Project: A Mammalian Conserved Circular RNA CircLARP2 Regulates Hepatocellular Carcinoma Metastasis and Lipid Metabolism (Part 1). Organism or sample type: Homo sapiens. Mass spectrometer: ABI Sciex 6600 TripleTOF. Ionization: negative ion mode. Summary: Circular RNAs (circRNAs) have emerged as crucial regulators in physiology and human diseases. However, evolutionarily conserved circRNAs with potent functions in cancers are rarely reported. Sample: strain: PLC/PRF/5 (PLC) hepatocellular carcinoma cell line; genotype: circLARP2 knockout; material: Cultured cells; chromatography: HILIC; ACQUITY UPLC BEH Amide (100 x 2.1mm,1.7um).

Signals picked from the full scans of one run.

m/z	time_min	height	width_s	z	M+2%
680.3205	1.46	2.4e5	8	1	-
566.3118	1.46	2.1e5	7	1	-
571.2904	1.46	1.7e5	10	1	-
674.2922	1.46	1.2e5	10	-	-
592.2678	1.48	9.3e5	8	1	-
606.3044	1.48	2.3e5	10	1	-
327.2339	1.48	1.9e5	8	-	-
616.3277	1.48	1.7e5	7	1	-
407.1887	1.48	1.1e5	11	-	-
378.2872	1.48	1.1e5	10	-	-
796.2300	1.48	1.0e5	7	-	-
478.2955	1.49	7.6e5	10	1	-
362.2383	1.49	3.8e5	7	1	-
660.2559	1.49	3.7e5	7	1	-
620.2621	1.49	2.5e5	6	1	-
722.2258	1.49	2.4e5	6	1	-
337.2066	1.49	2.4e5	7	-	-
654.2386	1.49	1.9e5	10	1	-
253.2179	1.49	1.8e5	11	-	-
582.2385	1.49	1.7e5	7	1	37
728.2433	1.49	1.7e5	8	-	-
790.2123	1.49	1.3e5	8	-	-
339.2010	1.51	1.0e6	10	1	-
588.3326	1.51	7.3e5	8	1	12
528.3102	1.51	2.1e5	8	1	-
221.1550	1.51	1.8e5	6	-	-
381.3133	1.51	1.5e5	7	-	-
496.3060	1.51	1.3e5	8	-	-
450.2640	1.53	6.2e5	10	1	-
478.2595	1.53	2.4e5	7	-	-
539.2506	1.53	1.5e5	6	-	-
529.2214	1.53	1.3e5	6	-	-
630.2381	1.55	1.2e5	6	-	-
698.2259	1.55	9.9e4	6	-	-
597.3064	1.57	9.4e5	10	1	11
528.2746	1.57	8.5e5	8	-	-
564.3324	1.57	7.0e5	11	1	8
568.2678	1.57	4.3e5	9	1	-
614.3476	1.57	4.2e5	9	1	-
596.2623	1.57	1.4e5	6	-	-
303.2338	1.57	1.3e5	7	-	-
456.2419	1.57	1.3e5	9	-	-
704.2424	1.57	1.1e5	5	-	-
381.2328	1.58	2.4e5	7	-	-
504.3112	1.58	2.2e5	10	1	-
526.3168	1.58	1.4e5	13	-	-
636.2553	1.58	1.4e5	8	1	-
522.2853	1.60	2.5e5	12	1	-
477.2479	1.60	1.2e5	12	-	-
526.2955	1.62	6.5e5	11	1	-
509.2901	1.62	4.6e5	10	1	-
250.1455	1.62	3.3e5	6	1	-
408.2533	1.62	2.5e5	8	-	-
594.2811	1.62	1.2e5	14	-	-
407.3292	1.62	1.2e5	8	-	-
476.2799	1.64	3.1e5	12	1	-
554.2911	1.64	2.3e5	9	1	-
368.8906	1.64	1.8e5	53	-	-
284.2240	1.67	1.7e5	9	-	-
492.3117	1.69	1.0e5	12	1	-
623.3223	1.71	3.2e5	14	1	9
552.3325	1.71	3.2e5	10	1	-
510.3218	1.71	3.2e5	10	1	-
450.3008	1.71	1.2e5	11	1	-
473.2843	1.73	6.5e5	11	1	8
590.3483	1.73	3.3e5	16	1	-
249.1502	1.73	2.6e5	8	1	-
321.2115	1.76	2.3e5	9	-	-
423.2530	1.78	1.6e5	12	-	-
529.2215	1.80	2.5e5	9	1	49
493.2445	1.80	1.8e5	10	1	-
360.7157	1.80	9.6e4	27	-	-
539.2501	1.82	5.2e5	9	1	-
529.2820	1.83	7.4e5	11	1	8
255.2335	1.83	6.9e5	11	1	-
301.1669	1.83	5.0e5	6	1	-
299.2598	1.83	3.4e5	7	-	-
444.3342	1.83	3.0e5	7	1	-
568.3270	1.83	2.6e5	9	1	-
552.3109	1.83	2.2e5	9	1	-
422.2689	1.83	2.2e5	12	-	-
503.2989	1.83	1.6e5	14	-	-
874.2544	1.83	1.1e5	11	-	-
417.1362	1.85	5.4e5	6	1	-
391.1370	1.85	2.5e5	6	-	-
436.0610	1.85	2.0e5	7	-	-
449.2688	1.85	1.9e5	11	-	-
656.2530	1.85	1.9e5	5	1	-
337.1439	1.85	1.9e5	6	-	-
446.0896	1.85	1.7e5	7	-	-
580.3072	1.85	1.1e5	6	-	-
467.1195	1.85	1.0e5	6	-	-
415.1594	1.85	9.7e4	5	-	-
608.3199	1.87	9.2e5	8	1	-
676.3076	1.87	4.1e5	9	1	-
744.2957	1.87	2.0e5	10	-	-
812.2832	1.87	1.1e5	6	-	-
738.2785	1.89	2.1e5	12	-	-
356.2276	1.89	2.0e5	7	-	-
416.2817	1.89	2.0e5	7	-	-
806.2656	1.89	1.9e5	9	1	-
670.2906	1.89	1.8e5	9	-	-
616.3638	1.89	1.0e5	8	-	-
383.3291	1.91	4.9e5	7	1	-
594.3431	1.92	6.0e5	9	1	-
502.2955	1.92	4.6e5	16	-	-
470.3501	1.92	1.7e5	9	-	-
534.3217	1.92	1.6e5	9	-	-
900.2690	1.95	2.0e5	10	1	-
718.2954	1.95	9.8e4	8	-	-
281.2493	1.96	8.1e5	12	1	-
702.3235	1.96	7.3e5	10	1	-
770.3110	1.96	4.2e5	9	1	-
520.2675	1.96	3.0e5	5	-	-
528.3111	1.96	2.1e5	10	-	-
556.3199	1.96	1.7e5	10	-	-
480.2748	1.96	1.6e5	7	-	-
395.2483	1.96	1.6e5	8	-	-
1087.6961	1.96	1.2e5	7	1	-
335.2273	1.96	1.2e5	6	-	-
764.2939	1.98	3.2e5	11	1	-
832.2815	1.98	2.8e5	10	1	-
838.2977	1.98	1.7e5	9	-	-
624.3064	1.98	1.5e5	9	-	-
692.2932	1.98	1.2e5	12	-	-
583.3382	1.98	1.1e5	13	-	-
906.2849	1.98	1.1e5	9	-	-
968.2557	1.98	1.1e5	8	-	-
397.3081	1.98	1.0e5	8	-	-
696.3064	2.00	3.0e5	13	1	-
477.3326	2.02	1.4e5	9	-	-
418.3103	2.02	1.3e5	12	-	-
421.2641	2.02	9.8e4	9	-	-
409.3447	2.04	1.1e6	8	1	-
390.2696	2.04	5.4e5	10	1	-
478.3320	2.04	2.8e5	15	1	-
395.3289	2.04	9.8e4	5	-	-
506.2911	2.05	9.1e5	9	1	-
608.2538	2.05	2.3e5	9	-	-
667.3100	2.05	1.4e5	9	-	-
574.2779	2.05	1.4e5	9	-	-
536.2540	2.05	1.3e5	8	-	-
614.2713	2.07	2.8e5	10	-	-
554.3479	2.07	2.6e5	16	1	-
676.2418	2.07	1.7e5	11	-	-
682.2586	2.07	1.5e5	11	1	-
546.2835	2.09	8.3e5	9	1	9
416.2851	2.09	1.6e5	11	-	-
537.2162	2.09	1.5e5	15	-	-
744.2293	2.09	1.3e5	12	1	-
605.2044	2.09	1.2e5	14	-	-
660.3128	2.09	1.1e5	11	-	-
592.3255	2.11	2.1e5	10	1	-
623.3823	2.11	1.5e5	10	-	-
527.3436	2.11	1.1e5	8	-	-
464.3163	2.12	9.2e5	10	1	-
664.4221	2.12	3.1e5	10	1	-
554.3265	2.12	1.5e5	9	-	-
599.3840	2.12	9.6e4	8	-	-
475.2461	2.14	4.8e5	15	1	-
371.2386	2.18	3.5e5	9	1	-
543.2337	2.18	1.7e5	14	-	-
511.3060	2.18	1.0e5	10	-	-
337.2508	2.18	9.5e4	10	-	-
592.3640	2.20	2.1e5	14	1	-
501.2622	2.20	1.4e5	9	-	-
368.2818	2.20	1.4e5	10	-	-
701.4297	2.20	1.3e5	9	-	-
339.2011	2.20	1.3e5	12	-	-
691.4007	2.20	1.2e5	9	-	-
299.2025	2.20	1.2e5	5	-	-
439.2259	2.20	9.8e4	9	-	-
433.2737	2.21	1.1e6	10	1	-
550.3533	2.21	9.0e5	9	1	-
526.3534	2.21	5.8e5	9	1	-
459.2958	2.21	4.2e5	7	1	-
230.9562	2.21	3.8e5	12	-	-
490.3321	2.21	3.7e5	10	1	-
466.3325	2.21	2.6e5	10	-	-
293.1769	2.21	1.8e5	9	-	-
204.9568	2.21	1.8e5	13	-	-
519.2538	2.21	1.6e5	9	-	-
618.3407	2.21	1.2e5	7	-	-
611.2210	2.21	1.2e5	13	-	-
429.1607	2.21	1.1e5	5	-	-
415.2648	2.23	5.5e5	9	1	-
655.4240	2.23	5.5e5	9	1	-
324.2555	2.23	5.3e5	5	1	-
314.2266	2.23	4.7e5	8	1	35
325.1853	2.23	2.0e5	9	-	-
311.1697	2.23	1.9e5	9	-	-
265.1487	2.25	6.1e5	10	1	-
572.2604	2.25	6.0e5	7	1	-
634.2313	2.25	4.4e5	7	1	-
566.2429	2.25	4.3e5	7	1	-
640.2485	2.25	3.9e5	7	1	-
418.2974	2.25	2.7e5	9	1	-
409.2754	2.25	2.6e5	11	1	-
702.2189	2.25	2.4e5	9	1	-
494.2439	2.25	2.4e5	7	1	32
770.2061	2.25	1.7e5	9	-	-
356.2819	2.25	1.5e5	14	-	-
656.2153	2.25	1.4e5	6	-	-
690.4375	2.25	1.1e5	12	-	-
435.2901	2.27	3.1e5	11	-	-
708.2356	2.27	1.8e5	9	1	-
588.2262	2.27	1.6e5	7	-	-
524.8510	2.27	1.1e5	13	-	-
838.1929	2.27	1.0e5	9	-	-
552.3694	2.29	3.1e5	8	1	-
520.2377	2.29	1.4e5	9	-	-
397.2544	2.29	1.0e5	8	-	-
580.3637	2.30	1.5e5	9	1	-
492.3479	2.30	1.2e5	11	-	-
312.2555	2.34	1.8e5	9	-	-
598.2764	2.34	1.7e5	10	1	-
466.2958	2.34	1.5e5	9	-	-
592.2592	2.34	1.2e5	10	-	-
537.3693	2.34	1.2e5	9	-	-
530.2884	2.36	4.5e5	11	1	-
666.2643	2.36	1.3e5	9	-	-
660.2473	2.36	1.1e5	10	-	-
444.3135	2.36	9.7e4	7	-	-
694.4329	2.39	1.3e5	15	1	-
426.2313	2.46	6.7e5	9	1	-
556.1895	2.46	1.5e5	9	1	-
494.2195	2.48	2.0e5	9	1	-
488.2020	2.48	1.9e5	9	1	-
421.2741	2.48	1.6e5	23	1	-
416.2022	2.48	1.1e5	9	1	36
280.2656	2.50	3.9e5	9	1	-
349.2433	2.50	1.7e5	10	1	-
338.2715	2.50	1.1e5	10	-	-
451.2850	2.54	2.2e5	14	1	-
521.2298	2.59	2.1e5	10	1	-
307.2766	2.59	1.3e5	11	1	-
344.2820	2.59	1.2e5	8	-	-
351.2667	2.61	5.4e5	11	1	-
735.4443	2.61	4.0e5	11	1	17
453.2422	2.62	6.8e5	11	1	-
328.2329	2.62	4.8e5	11	1	-
384.2592	2.62	4.8e5	10	-	-
583.2006	2.62	1.8e5	10	-	-
339.2664	2.62	1.7e5	10	1	-
443.2135	2.62	1.1e5	9	1	32
396.2208	2.64	4.3e5	15	1	-
515.2126	2.64	2.2e5	11	1	-
589.2178	2.64	1.3e5	11	-	-
651.1886	2.64	1.3e5	10	-	-
803.4321	2.64	9.7e4	12	-	-
521.3347	2.66	1.5e5	7	1	-
452.2475	2.66	1.1e5	10	-	-
387.2489	2.66	9.6e4	10	-	-
388.3083	2.68	1.5e5	8	1	-
339.2343	2.68	1.3e5	7	-	-
508.3427	2.69	7.1e5	9	1	7
636.3519	2.69	2.8e5	11	1	-
450.3008	2.71	4.2e5	18	1	-
704.3397	2.71	1.8e5	8	1	-
447.3495	2.71	1.5e5	6	-	-
558.3351	2.71	1.2e5	6	-	-
411.2701	2.73	1.1e6	10	1	5
377.2835	2.73	2.1e5	7	-	-
360.2689	2.73	1.8e5	7	-	-
480.3475	2.73	1.4e5	9	-	-
491.3574	2.73	9.6e4	10	-	-
479.2581	2.75	3.6e5	7	1	-
370.2975	2.75	2.5e5	9	1	-
354.2485	2.75	2.3e5	15	-	-
225.8977	2.75	1.6e5	14	-	-
662.3678	2.75	1.1e5	15	-	-
547.2460	2.75	1.1e5	10	-	-
592.2726	2.75	9.8e4	7	-	-
395.2217	2.76	6.8e5	7	-	-
423.2800	2.76	5.0e5	10	1	-
463.2908	2.76	2.3e5	9	-	-
463.2097	2.76	2.3e5	8	-	-
593.1677	2.76	2.1e5	9	1	-
356.2819	2.76	2.1e5	7	-	-
534.3584	2.76	2.0e5	10	1	-
422.2361	2.76	2.0e5	15	1	-
531.1970	2.76	2.0e5	6	-	-
290.2267	2.76	1.8e5	6	-	-
300.2555	2.76	1.5e5	6	-	-
385.1929	2.76	1.3e5	8	-	-
329.0315	2.76	1.3e5	80	-	-
599.1851	2.76	1.2e5	6	1	-
729.1435	2.76	1.1e5	6	1	-
346.9036	2.76	1.0e5	7	-	-
669.3972	2.76	1.0e5	9	1	-
280.9393	2.76	9.6e4	13	-	-
594.3798	2.78	6.9e5	11	1	-
457.1927	2.78	4.7e5	9	1	-
525.1800	2.78	3.2e5	8	1	-
661.1559	2.78	1.5e5	8	1	-
523.3506	2.78	1.1e5	7	1	-
587.1508	2.78	1.0e5	8	-	-
300.9031	2.82	1.9e5	109	-	-
294.8861	2.84	1.5e5	106	-	-
752.2621	2.84	1.2e5	8	-	-
430.8628	2.84	1.1e5	13	-	-
367.2444	2.86	3.1e5	7	1	-
366.2510	2.86	2.0e5	7	-	-
464.1650	2.86	1.1e5	10	-	-
548.2990	2.87	1.2e6	10	1	-
616.2868	2.87	4.6e5	11	1	-
610.2693	2.87	2.7e5	11	1	-
684.2749	2.87	2.4e5	11	-	-
678.2575	2.87	2.1e5	10	1	-
746.2450	2.87	1.3e5	11	1	-
268.9550	2.87	9.6e4	29	-	-
357.1608	2.89	5.9e5	5	1	-
295.1900	2.89	5.4e5	6	-	-
425.1482	2.89	2.7e5	5	-	-
561.1235	2.89	1.7e5	6	-	-
441.3136	2.89	1.3e5	10	-	-
384.8752	2.89	1.3e5	14	-	-
487.1195	2.89	1.2e5	5	-	-
629.1114	2.89	1.2e5	6	-	-
814.2316	2.89	1.2e5	10	-	-
343.2613	2.89	1.1e5	9	-	-
249.9645	2.89	1.1e5	15	-	-
431.1651	2.89	1.1e5	5	-	-
515.8978	2.89	1.1e5	13	-	-
210.9499	2.89	1.0e5	16	-	-
284.9327	2.89	1.0e5	21	-	-
632.2529	2.89	1.0e5	10	-	-
227.2019	2.91	1.1e6	5	1	-
230.9562	2.91	4.5e5	10	-	-
401.0791	2.91	2.5e5	22	1	-
363.1778	2.91	2.4e5	5	-	-
493.1364	2.91	2.2e5	5	-	-
550.8664	2.91	2.1e5	44	-	-
283.2652	2.91	2.0e5	12	-	-
285.9095	2.91	1.5e5	13	-	-
583.2583	2.91	1.5e5	8	-	-
588.8993	2.91	1.5e5	13	-	-
377.2735	2.91	1.3e5	4	-	-
375.1858	2.91	1.1e5	7	-	-
476.8619	2.91	1.1e5	20	-	-
303.9144	2.91	1.1e5	12	-	-
239.9035	2.91	1.0e5	11	-	-
265.1487	2.93	9.7e5	13	1	-
316.2421	2.93	7.1e5	8	1	33
256.9558	2.93	5.5e5	10	-	-
271.2287	2.93	4.5e5	12	1	-
320.8872	2.93	4.0e5	14	-	-
278.9157	2.93	3.3e5	15	-	-
293.1767	2.93	3.1e5	13	1	-
414.8909	2.93	3.0e5	31	-	-
434.8731	2.93	2.6e5	11	-	-
339.2010	2.93	2.5e5	11	1	-
249.9787	2.93	2.5e5	11	-	-
204.9569	2.93	2.2e5	20	-	-
424.9129	2.93	2.0e5	16	-	-
388.8754	2.93	1.9e5	12	-	-
544.8489	2.93	1.7e5	9	-	-
574.3142	2.93	1.6e5	7	-	-
492.9005	2.93	1.5e5	16	-	-
365.8855	2.93	1.4e5	8	-	-
592.8390	2.93	1.3e5	14	-	-
308.9078	2.93	1.3e5	15	-	-
226.9183	2.93	1.2e5	16	-	-
439.8896	2.93	1.2e5	10	-	-
233.9312	2.93	1.1e5	10	-	-
718.8577	2.93	1.1e5	14	-	-
612.8368	2.93	1.0e5	25	-	-
552.8716	2.93	1.0e5	9	-	-
428.9024	2.93	1.0e5	10	-	-
306.9385	2.93	1.0e5	23	-	-
256.9963	2.93	9.8e4	16	-	-
222.0500	2.93	9.7e4	22	-	-
440.8901	2.94	1.0e6	14	1	-
506.3267	2.94	8.8e5	8	1	-
508.8777	2.94	7.4e5	13	1	-
288.9374	2.94	7.3e5	14	1	14
226.9663	2.94	5.9e5	13	1	-
326.9050	2.94	4.7e5	13	-	-
280.2653	2.94	4.6e5	7	1	-
394.8925	2.94	4.5e5	23	-	-
325.1854	2.94	4.0e5	11	-	-
644.8534	2.94	3.7e5	9	-	-
582.8824	2.94	3.7e5	14	-	-
650.8703	2.94	2.6e5	12	-	-
362.9421	2.94	2.5e5	19	-	-
418.3006	2.94	2.3e5	8	-	-
356.9248	2.94	2.2e5	16	-	-
570.8485	2.94	2.0e5	24	-	-
371.9021	2.94	1.9e5	8	-	-
530.8684	2.94	1.9e5	11	-	-
524.8509	2.94	1.9e5	14	-	-
351.0135	2.94	1.8e5	23	-	-
316.8882	2.94	1.8e5	14	-	-
224.9388	2.94	1.6e5	10	-	-
712.8411	2.94	1.5e5	36	-	-
416.8965	2.94	1.5e5	14	-	-
316.8979	2.94	1.4e5	27	-	-
297.1538	2.94	1.4e5	11	-	-
398.9134	2.94	1.2e5	16	-	-
484.8845	2.94	1.2e5	12	-	-
